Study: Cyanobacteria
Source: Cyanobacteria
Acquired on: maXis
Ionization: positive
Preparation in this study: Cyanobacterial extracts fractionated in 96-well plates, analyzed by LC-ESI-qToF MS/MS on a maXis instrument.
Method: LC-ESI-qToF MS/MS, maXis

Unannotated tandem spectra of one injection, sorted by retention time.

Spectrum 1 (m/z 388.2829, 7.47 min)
{"peaks": [[388.279, 100], [288.192, 15], [386.289, 13], [233.169, 8], [291.253, 7], [386.235, 5], [321.244, 5], [381.174, 5], [123.046, 5], [218.153, 5], [336.094, 5], [137.080, 5], [219.164, 5], [275.029, 5], [301.042, 5], [106.950, 5], [190.126, 5], [251.243, 5], [322.243, 5], [289.203, 4], [325.212, 4], [255.170, 4]]}

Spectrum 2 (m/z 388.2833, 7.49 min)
{"peaks": [[388.281, 100], [288.194, 10], [265.158, 5], [233.174, 5], [274.176, 5], [277.195, 3], [234.179, 3], [386.266, 3], [177.114, 3], [190.122, 3], [321.236, 2], [289.197, 2], [317.196, 2], [219.155, 2], [275.185, 2], [385.293, 2], [290.201, 2], [370.272, 2], [135.057, 2], [185.136, 2], [385.238, 2], [139.096, 2]]}

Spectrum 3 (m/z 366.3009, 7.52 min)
{"peaks": [[366.299, 100], [191.104, 55], [131.082, 39], [173.091, 37], [198.186, 37], [173.155, 37], [297.177, 35], [79.962, 33], [211.195, 31], [173.134, 30], [357.158, 30], [309.236, 30], [255.183, 29], [260.203, 29], [114.090, 28], [149.134, 28], [103.054, 28], [192.118, 26], [106.075, 25], [123.114, 25], [133.098, 25], [135.118, 25]]}

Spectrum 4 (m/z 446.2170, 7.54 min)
{"peaks": [[446.216, 100], [444.335, 13], [443.333, 11], [391.061, 5], [135.074, 5], [229.133, 5], [148.983, 4], [403.262, 4], [444.111, 4], [333.236, 4], [430.186, 4], [444.246, 4], [237.063, 4], [184.076, 4], [245.104, 4], [261.134, 4], [171.116, 4], [179.050, 4], [444.287, 4], [241.014, 3], [285.121, 3], [349.124, 3]]}

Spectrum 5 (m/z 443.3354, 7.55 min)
{"peaks": [[443.332, 100], [227.004, 11], [205.094, 10], [336.690, 10], [66.087, 10], [206.762, 10], [238.899, 10], [337.139, 10], [380.875, 10], [161.133, 9], [441.333, 9], [109.064, 8], [226.166, 8], [251.089, 8], [265.167, 8], [319.327, 8], [369.239, 8], [295.210, 8], [363.263, 8], [385.264, 8], [203.072, 8], [232.929, 8]]}

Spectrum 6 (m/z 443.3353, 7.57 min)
{"peaks": [[443.333, 100], [423.330, 13], [277.215, 11], [345.240, 10], [300.172, 10], [441.297, 9], [124.012, 9], [288.137, 9], [185.131, 8], [384.157, 8], [401.322, 8], [309.191, 8], [209.129, 8], [441.239, 8], [441.335, 7], [134.102, 7], [303.162, 7], [340.120, 7], [231.140, 7], [314.120, 7], [286.201, 7], [320.203, 7]]}

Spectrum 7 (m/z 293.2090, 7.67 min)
{"peaks": [[293.210, 100], [277.185, 8], [287.094, 7], [142.124, 6], [291.193, 6], [173.129, 6], [163.104, 6], [131.092, 6], [291.124, 6], [113.099, 5], [137.136, 5], [249.153, 5], [218.762, 5], [291.161, 4]]}

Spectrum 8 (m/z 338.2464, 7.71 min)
{"peaks": [[338.246, 100], [235.130, 14], [236.133, 2], [319.226, 1], [149.091, 1], [209.117, 1], [195.103, 1], [194.128, 1], [234.124, 1], [292.185, 1], [237.136, 1], [151.114, 1], [90.965, 1], [142.948, 1], [233.195, 1], [151.075, 1], [167.148, 1], [240.848, 1], [199.076, 1], [195.158, 1], [150.091, 1], [193.111, 1]]}

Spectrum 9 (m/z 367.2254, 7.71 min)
{"peaks": [[367.222, 100], [267.187, 6], [294.988, 6], [212.204, 5], [263.171, 5], [173.090, 5], [235.057, 5], [254.240, 5], [296.223, 5], [298.176, 5], [323.157, 5], [169.096, 5], [236.130, 5], [97.031, 4], [272.230, 4], [351.229, 4], [141.070, 4], [161.095, 4], [235.128, 4], [260.122, 4], [278.207, 4], [189.037, 4]]}

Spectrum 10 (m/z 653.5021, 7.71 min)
{"peaks": [[338.246, 100], [339.248, 23], [337.235, 17], [235.130, 6], [340.251, 4]]}

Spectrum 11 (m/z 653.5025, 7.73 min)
{"peaks": [[338.245, 100], [339.249, 27], [337.235, 14]]}

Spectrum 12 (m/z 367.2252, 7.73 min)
{"peaks": [[367.223, 100], [235.134, 16], [365.265, 8], [324.714, 7], [341.164, 7], [321.194, 6], [122.096, 6], [206.093, 6], [284.174, 6], [209.035, 5], [220.931, 5], [260.135, 5], [217.200, 5], [234.128, 5], [236.191, 5], [328.191, 5], [365.143, 5], [210.109, 5], [259.135, 5], [308.156, 5], [249.144, 5], [318.144, 5]]}

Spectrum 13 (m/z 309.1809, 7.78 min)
{"peaks": [[309.179, 100], [230.200, 5], [163.107, 4], [193.128, 4], [145.103, 4], [248.214, 4], [191.109, 4], [273.888, 4], [206.215, 4], [289.215, 3], [153.159, 3], [221.879, 3], [307.281, 3], [160.121, 3], [209.081, 3], [227.178, 3], [159.115, 3], [121.025, 3], [131.063, 3], [263.203, 3], [266.215, 3], [265.209, 3]]}

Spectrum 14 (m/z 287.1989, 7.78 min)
{"peaks": [[287.198, 100], [207.171, 12], [147.119, 8], [241.159, 8], [223.114, 8], [217.783, 8], [207.071, 8], [268.206, 7], [171.181, 7], [285.171, 7], [187.167, 6], [285.289, 6]]}

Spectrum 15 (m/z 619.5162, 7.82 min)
{"peaks": [[338.245, 100], [337.235, 45], [339.247, 28], [235.131, 15], [617.408, 8], [317.180, 8], [334.207, 6], [309.179, 6], [340.256, 6], [335.210, 6], [343.222, 5], [304.262, 5], [282.269, 4]]}

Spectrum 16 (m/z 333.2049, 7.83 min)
{"peaks": [[333.202, 100], [331.221, 40], [233.116, 39], [178.097, 25], [300.202, 23], [253.147, 15], [219.104, 14], [217.117, 14], [207.100, 13], [263.129, 11], [213.080, 10], [318.932, 10], [322.219, 10], [177.091, 9], [129.063, 9], [180.074, 9], [225.036, 9], [331.186, 9], [133.100, 8], [309.212, 8], [309.708, 8], [137.131, 8]]}

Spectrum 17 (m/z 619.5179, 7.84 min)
{"peaks": [[338.244, 100], [337.234, 39], [339.249, 33], [334.204, 9], [304.260, 9], [309.178, 7], [617.397, 6], [234.125, 5], [341.175, 4], [343.226, 4]]}

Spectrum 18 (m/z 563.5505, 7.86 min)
{"peaks": [[282.279, 100], [283.281, 20], [284.284, 17], [560.398, 10], [383.214, 9], [548.401, 8], [239.044, 8], [109.105, 7], [283.125, 7], [109.066, 7], [147.114, 7], [362.088, 7], [177.159, 7], [191.191, 7], [323.195, 7], [164.074, 6], [338.273, 6], [503.371, 6], [135.118, 6], [197.093, 6], [348.195, 6], [358.190, 6]]}

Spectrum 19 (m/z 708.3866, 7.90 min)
{"peaks": [[708.383, 100], [706.398, 41], [497.238, 20], [385.163, 19], [428.303, 15], [496.233, 15], [491.236, 15], [619.293, 15], [343.220, 13], [443.185, 13], [593.314, 12], [245.125, 12], [594.315, 12], [660.462, 11], [594.495, 11], [309.174, 10], [304.189, 10], [236.075, 10], [385.113, 10], [379.203, 10], [494.329, 9], [293.135, 9]]}

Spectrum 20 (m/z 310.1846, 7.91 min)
{"peaks": [[267.164, 100], [310.188, 61], [303.185, 57], [277.216, 39], [285.170, 32], [275.218, 29], [266.702, 27], [209.124, 26], [211.201, 25], [263.200, 25], [257.188, 25], [194.111, 24], [268.923, 24], [230.212, 23], [264.199, 23], [268.184, 23], [300.707, 22], [131.086, 22], [168.052, 21], [266.196, 21], [281.102, 20], [305.208, 20]]}

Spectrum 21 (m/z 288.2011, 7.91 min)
{"peaks": [[286.308, 100], [288.203, 17], [266.212, 12], [275.296, 12], [151.063, 10], [267.169, 10], [156.916, 9], [209.193, 8], [160.139, 7], [267.118, 7], [226.225, 7], [268.169, 7], [285.178, 7], [208.072, 7]]}

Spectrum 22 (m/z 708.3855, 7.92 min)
{"peaks": [[708.381, 100], [706.398, 29], [609.309, 28], [371.256, 16], [548.261, 13], [593.305, 12], [383.217, 11], [496.222, 11], [161.135, 10], [385.160, 10], [386.939, 10], [592.250, 9], [115.057, 9], [309.180, 9], [663.427, 8], [346.211, 8], [385.244, 8], [177.024, 8], [237.112, 8], [399.199, 8], [546.251, 8], [233.127, 7]]}

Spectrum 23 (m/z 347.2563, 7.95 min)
{"peaks": [[347.255, 100], [304.260, 20], [305.258, 8], [315.307, 7], [159.075, 7], [131.081, 6], [331.176, 6], [339.192, 6], [121.064, 5], [307.161, 5], [147.116, 5], [197.140, 5], [250.232, 5], [335.704, 5], [202.132, 5], [316.087, 5], [303.187, 5], [303.700, 5], [304.325, 5], [171.119, 4], [185.133, 4], [201.162, 4]]}

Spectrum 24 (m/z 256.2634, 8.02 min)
{"peaks": [[256.264, 100], [135.929, 3], [213.924, 3], [145.103, 3], [189.163, 3], [137.096, 3], [139.112, 2], [192.056, 2], [129.011, 2], [113.082, 2], [212.998, 2], [102.095, 2], [144.098, 2], [147.119, 2], [149.864, 2], [229.136, 2], [250.940, 2], [116.108, 2], [207.191, 2], [167.142, 1]]}

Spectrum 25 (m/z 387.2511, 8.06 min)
{"peaks": [[258.159, 100], [299.161, 55], [387.249, 50], [217.119, 42], [221.113, 16], [218.119, 15], [385.238, 13], [275.163, 11], [259.163, 11], [369.236, 10], [287.162, 9], [181.082, 9], [341.181, 8], [273.146, 7], [220.145, 6], [260.170, 6], [261.145, 6], [370.242, 6], [135.078, 6], [219.102, 6], [112.041, 5], [300.164, 5]]}

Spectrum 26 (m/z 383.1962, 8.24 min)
{"peaks": [[307.225, 100], [383.201, 18], [347.235, 16], [347.215, 13], [308.227, 12], [259.132, 9], [327.232, 8], [251.019, 8], [105.068, 7], [189.171, 7], [312.848, 7], [100.966, 6], [164.077, 6], [171.121, 6], [348.219, 6], [167.009, 6], [229.126, 6], [277.152, 6], [151.109, 6], [181.091, 6], [191.015, 6], [347.226, 6]]}

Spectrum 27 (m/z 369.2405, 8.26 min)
{"peaks": [[369.239, 100], [299.199, 18], [346.763, 11], [325.869, 10], [353.235, 10], [265.147, 10], [301.170, 10], [327.204, 10], [171.014, 9], [217.117, 9], [119.089, 9], [159.088, 9], [241.197, 9], [268.747, 9], [281.136, 9], [144.961, 8], [345.193, 8], [355.182, 8], [259.247, 8], [309.173, 7], [353.171, 7], [296.083, 7]]}

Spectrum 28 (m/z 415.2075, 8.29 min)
{"peaks": [[347.221, 100], [348.219, 23], [413.290, 19], [413.318, 11], [131.019, 9], [398.313, 8], [133.000, 8], [349.232, 8], [345.242, 8], [286.194, 8], [215.989, 7], [247.132, 7], [349.153, 7], [412.264, 7], [121.062, 7], [210.121, 6], [192.112, 6], [207.102, 6], [293.182, 6], [322.207, 5], [351.187, 5], [396.404, 5]]}

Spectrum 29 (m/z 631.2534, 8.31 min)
{"peaks": [[307.223, 100], [347.219, 63], [348.222, 24], [308.226, 16], [631.253, 15], [345.237, 8], [247.131, 6], [309.233, 5]]}

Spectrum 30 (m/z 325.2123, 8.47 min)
{"peaks": [[325.211, 100], [191.108, 32], [131.084, 23], [277.211, 19], [209.116, 15], [317.195, 13], [219.140, 12], [167.109, 11], [194.122, 10], [147.112, 10], [250.178, 10], [141.096, 10], [163.112, 9], [323.313, 9], [161.095, 9], [149.134, 8], [285.268, 8], [123.081, 8], [323.257, 8], [107.065, 7], [119.091, 7], [96.090, 7]]}

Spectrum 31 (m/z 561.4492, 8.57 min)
{"peaks": [[561.450, 100], [559.384, 63], [172.791, 11], [349.280, 11], [513.373, 10], [234.963, 10], [355.220, 10], [158.962, 10], [161.067, 10], [175.075, 10], [539.904, 10], [559.260, 9], [349.191, 9], [288.929, 8], [543.443, 8], [235.130, 8], [463.195, 8], [545.403, 8], [554.303, 7]]}

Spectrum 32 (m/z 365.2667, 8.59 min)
{"peaks": [[263.162, 100], [365.265, 75], [222.160, 37], [347.255, 23], [149.095, 18], [223.167, 13], [342.122, 9], [237.146, 8], [251.160, 8], [193.118, 8], [101.996, 8], [363.238, 7], [244.223, 7], [269.070, 7], [264.160, 6], [348.261, 6], [91.993, 6], [263.106, 6], [335.245, 6], [343.118, 6], [324.724, 6], [305.210, 6]]}

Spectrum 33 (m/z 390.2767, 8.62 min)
{"peaks": [[390.277, 100], [221.116, 16], [301.175, 7], [340.142, 6], [330.871, 6], [122.096, 6], [121.064, 6], [286.227, 6], [220.101, 5], [371.258, 5], [387.370, 5], [149.023, 5], [181.072, 5], [327.236, 5], [222.118, 5], [303.201, 4], [260.177, 4], [209.129, 4], [178.143, 4], [344.218, 4], [388.291, 4]]}

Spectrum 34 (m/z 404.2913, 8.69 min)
{"peaks": [[404.288, 100], [368.292, 30], [247.204, 22], [105.070, 17], [369.305, 17], [122.096, 17], [337.998, 12], [93.080, 11], [294.284, 11], [147.111, 10], [229.096, 10], [270.158, 10], [279.103, 10], [292.899, 10], [248.208, 9], [178.093, 9], [260.202, 9], [294.164, 9], [402.363, 9], [121.062, 8], [205.194, 8], [328.205, 8]]}

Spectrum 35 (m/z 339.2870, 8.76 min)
{"peaks": [[339.286, 100], [142.989, 11], [277.821, 8], [191.105, 8], [337.402, 7], [273.173, 6], [299.173, 6], [321.322, 6], [148.079, 6], [275.206, 6], [305.235, 6], [297.177, 5]]}

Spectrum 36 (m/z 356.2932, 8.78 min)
{"peaks": [[356.292, 100], [354.276, 16], [354.409, 2], [313.285, 1], [207.085, 1], [314.290, 1], [280.109, 1], [131.081, 1], [331.301, 1], [125.094, 1], [239.090, 1], [312.271, 1], [331.064, 1], [254.281, 1], [306.181, 1], [308.250, 1], [178.074, 1], [323.219, 1], [336.275, 1], [128.066, 1], [263.223, 1], [145.098, 1]]}

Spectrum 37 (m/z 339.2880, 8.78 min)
{"peaks": [[339.286, 100], [140.102, 6], [249.220, 6], [112.107, 6], [337.319, 6], [140.006, 5], [111.118, 5], [132.991, 5], [216.168, 5], [279.233, 5], [291.223, 5], [337.186, 5], [163.160, 5], [263.132, 5], [283.332, 5]]}

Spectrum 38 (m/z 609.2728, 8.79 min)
{"peaks": [[609.268, 100], [503.241, 18], [549.247, 15], [559.232, 13], [459.233, 13], [551.264, 12], [486.197, 11], [516.240, 11], [550.251, 11], [277.178, 11], [531.240, 10], [389.241, 9], [428.229, 9], [264.137, 8], [517.230, 8], [577.301, 8], [579.254, 8], [226.964, 8], [278.150, 8], [307.262, 8], [277.140, 7], [325.216, 7]]}

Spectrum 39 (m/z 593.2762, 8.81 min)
{"peaks": [[593.276, 100], [591.257, 16], [533.252, 15], [534.259, 8], [460.220, 5], [461.230, 4], [505.219, 4], [462.241, 3], [531.241, 3], [535.256, 3], [431.190, 2], [579.407, 2], [519.244, 2], [488.237, 2], [488.206, 2], [487.252, 2], [506.220, 2], [575.251, 2], [503.226, 2], [577.285, 2], [591.367, 2], [448.226, 2]]}

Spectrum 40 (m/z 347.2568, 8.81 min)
{"peaks": [[347.254, 100], [212.215, 7], [305.129, 7], [226.207, 6], [280.229, 6], [345.205, 5], [306.279, 5], [219.148, 4], [173.085, 4], [184.160, 4], [281.222, 4], [240.230, 4], [252.229, 4]]}

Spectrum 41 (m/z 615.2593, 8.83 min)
{"peaks": [[539.240, 100], [540.244, 75], [615.258, 62], [583.224, 20], [510.196, 16], [539.359, 13], [539.526, 10], [612.433, 10], [137.075, 10], [226.950, 9], [516.409, 9], [525.229, 9], [279.094, 9], [612.936, 9], [582.338, 8], [492.260, 8], [584.236, 8], [277.102, 8], [327.222, 8], [483.376, 8], [509.187, 8], [411.872, 8]]}

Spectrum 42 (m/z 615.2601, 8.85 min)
{"peaks": [[539.237, 100], [615.260, 57], [540.243, 44], [541.246, 11], [612.635, 6], [583.230, 5], [510.207, 5], [571.243, 5], [507.743, 5], [388.217, 4], [274.105, 4], [565.246, 4], [495.265, 4], [540.047, 4], [613.379, 4], [453.908, 4]]}

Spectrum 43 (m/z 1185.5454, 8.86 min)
{"peaks": [[593.273, 100], [594.281, 53], [595.283, 11], [591.291, 6], [871.388, 5], [750.197, 5], [576.627, 5], [783.424, 5], [877.067, 5], [107.965, 5], [420.268, 4], [564.225, 4], [565.246, 4]]}

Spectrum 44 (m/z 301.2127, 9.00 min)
{"peaks": [[301.212, 100], [258.251, 24], [257.248, 16], [240.239, 15], [276.265, 12], [299.317, 10], [275.260, 8], [135.118, 7], [298.317, 6], [178.172, 6], [259.255, 6], [259.154, 5], [283.262, 4], [173.126, 4]]}

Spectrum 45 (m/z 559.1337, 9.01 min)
{"peaks": [[301.211, 100], [302.212, 15], [559.130, 8], [303.210, 4], [351.669, 4]]}

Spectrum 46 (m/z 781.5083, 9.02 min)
{"peaks": [[781.505, 100], [469.277, 18], [335.214, 10], [301.211, 9], [161.057, 8], [355.291, 8], [359.264, 8], [487.217, 8], [537.553, 7], [322.222, 7], [648.395, 7], [261.144, 7], [357.208, 7], [779.593, 7], [441.235, 7], [477.382, 7], [569.357, 7], [313.141, 7], [368.245, 7], [424.329, 7], [319.082, 7], [437.187, 7]]}

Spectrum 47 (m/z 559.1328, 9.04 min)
{"peaks": [[301.211, 100], [559.137, 22], [302.216, 20], [157.106, 14], [557.344, 13], [492.147, 11], [557.283, 11], [556.362, 11], [348.255, 11], [481.116, 11], [301.685, 10], [153.115, 10], [158.073, 9], [291.189, 9], [382.283, 9], [538.439, 8], [295.194, 8], [315.098, 8], [418.312, 8], [288.914, 8], [557.224, 7]]}

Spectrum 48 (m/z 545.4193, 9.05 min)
{"peaks": [[545.416, 100], [295.193, 13], [171.121, 11], [462.407, 9], [461.252, 9], [371.284, 8], [423.182, 8], [479.202, 8], [512.301, 8], [105.068, 7], [493.873, 7], [537.774, 7], [543.311, 7], [274.234, 7], [402.674, 7], [135.122, 7], [276.083, 7], [448.252, 7], [491.479, 7], [505.293, 7], [375.333, 7], [148.115, 6]]}

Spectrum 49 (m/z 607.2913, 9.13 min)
{"peaks": [[607.291, 100], [533.256, 31], [535.270, 17], [327.225, 14], [534.258, 12], [328.231, 10], [460.223, 7], [536.274, 6], [448.219, 6], [449.225, 5], [478.231, 5], [506.246, 5], [537.234, 5], [407.216, 4], [517.254, 4], [561.257, 4], [415.224, 4], [462.232, 4], [503.232, 3], [521.234, 3], [605.434, 3], [463.246, 3]]}

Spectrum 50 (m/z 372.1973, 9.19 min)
{"peaks": [[372.197, 100], [327.222, 19], [350.278, 11], [239.093, 10], [350.777, 10], [260.909, 8], [352.345, 8], [369.301, 8], [258.981, 8], [370.257, 8], [244.052, 8], [366.696, 8], [134.097, 8], [306.903, 7]]}

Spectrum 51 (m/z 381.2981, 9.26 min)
{"peaks": [[381.297, 100], [309.278, 5], [126.151, 5], [177.125, 5], [315.728, 5], [222.146, 5], [301.206, 5], [366.384, 5], [105.069, 4], [177.058, 4], [243.952, 4], [244.055, 4], [170.993, 4], [314.202, 4], [347.223, 4], [178.957, 4], [182.008, 4], [115.051, 4], [207.102, 4], [379.227, 4], [143.086, 4], [340.733, 4]]}

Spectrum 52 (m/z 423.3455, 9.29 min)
{"peaks": [[423.343, 100], [237.115, 7], [215.180, 6], [386.309, 6], [400.254, 6], [222.944, 5], [351.352, 5], [293.302, 5], [367.298, 5], [420.447, 5], [158.970, 5], [122.098, 4], [159.105, 4], [279.203, 4], [288.924, 4]]}

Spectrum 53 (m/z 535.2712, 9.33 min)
{"peaks": [[535.270, 100], [435.252, 7], [507.273, 7], [433.208, 5], [533.255, 3], [447.217, 3], [533.341, 3], [508.282, 3], [461.246, 3], [420.233, 3], [436.260, 2], [509.274, 2], [379.285, 2], [235.274, 2], [431.198, 2], [473.239, 2], [463.284, 2], [366.243, 2], [448.225, 2], [359.268, 2], [291.277, 2], [419.171, 2]]}

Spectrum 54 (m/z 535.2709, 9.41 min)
{"peaks": [[535.269, 100], [447.218, 26], [507.276, 19], [494.763, 9], [435.254, 9], [506.232, 8], [508.280, 7], [413.105, 7], [533.054, 7], [499.667, 7], [278.173, 6], [448.229, 6], [280.192, 6], [175.064, 6], [433.201, 6], [141.067, 6], [218.915, 6], [533.334, 6], [296.196, 6], [505.258, 6], [398.301, 5], [303.936, 5]]}

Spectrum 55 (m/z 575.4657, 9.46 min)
{"peaks": [[575.463, 100], [573.396, 20], [573.427, 16], [515.355, 10], [447.221, 9], [352.229, 8], [371.173, 8], [342.282, 8], [530.424, 8], [557.438, 8], [564.206, 8], [572.491, 8], [164.067, 8], [155.104, 7], [465.293, 7], [505.280, 7], [395.257, 7]]}

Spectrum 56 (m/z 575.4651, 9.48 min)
{"peaks": [[575.465, 100], [573.435, 5], [445.770, 5], [191.062, 5], [527.993, 5], [573.390, 4], [161.090, 4], [158.962, 4], [353.239, 4], [378.924, 4], [573.563, 4], [282.308, 4], [310.838, 4], [397.261, 4], [226.996, 4], [349.225, 4], [376.217, 4], [252.222, 3], [226.954, 3], [305.921, 3], [390.326, 3], [475.371, 3]]}

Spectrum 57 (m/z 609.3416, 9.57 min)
{"peaks": [[609.339, 100], [421.244, 14], [582.309, 14], [268.942, 12], [505.181, 12], [227.962, 11], [403.318, 11], [535.313, 11], [151.056, 10], [224.117, 10], [226.944, 10], [182.917, 9], [467.399, 9], [581.314, 9], [249.106, 9], [161.135, 9], [549.002, 9], [553.259, 9], [607.635, 9], [326.103, 9], [371.265, 9], [421.714, 9]]}

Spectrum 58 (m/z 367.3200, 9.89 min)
{"peaks": [[367.319, 100], [252.871, 10], [262.271, 9], [350.278, 9], [146.102, 8], [215.182, 8], [129.074, 8], [302.214, 8], [233.233, 7], [158.997, 7], [301.225, 7], [349.362, 7], [359.913, 7], [133.101, 7], [147.116, 7], [231.119, 7]]}

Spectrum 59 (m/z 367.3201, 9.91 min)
{"peaks": [[367.318, 100], [252.869, 14], [145.093, 13], [301.204, 11], [157.001, 9], [287.232, 8], [193.195, 8], [322.383, 8], [105.068, 8], [161.022, 7], [286.322, 7], [347.075, 7], [365.097, 7], [365.247, 7], [162.132, 7], [365.131, 7], [182.086, 6], [241.191, 5]]}

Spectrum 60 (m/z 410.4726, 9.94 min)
{"peaks": [[410.470, 100], [408.323, 13], [122.067, 10], [339.222, 9], [363.315, 7], [408.454, 7], [186.221, 7], [304.238, 7], [334.312, 7], [357.079, 7]]}

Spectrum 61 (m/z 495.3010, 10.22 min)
{"peaks": [[495.300, 100], [226.951, 6], [158.965, 2], [362.926, 2], [492.550, 2], [402.280, 1], [460.279, 1], [424.223, 1], [430.946, 1], [224.105, 1], [353.253, 1], [435.721, 1], [473.278, 1], [490.807, 1], [242.280, 1], [312.796, 1], [379.839, 1], [452.117, 1], [489.133, 1], [243.254, 1], [329.245, 1], [493.552, 1]]}

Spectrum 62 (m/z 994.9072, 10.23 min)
{"peaks": [[522.597, 100], [523.598, 44], [524.606, 10], [994.912, 9], [430.903, 6], [520.574, 5], [225.179, 5], [923.865, 4], [612.719, 4], [550.267, 4]]}

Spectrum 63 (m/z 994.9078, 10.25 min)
{"peaks": [[522.597, 100], [523.597, 54], [524.602, 12], [994.918, 7], [226.948, 7], [523.698, 5], [523.194, 4], [473.297, 4], [525.602, 4]]}
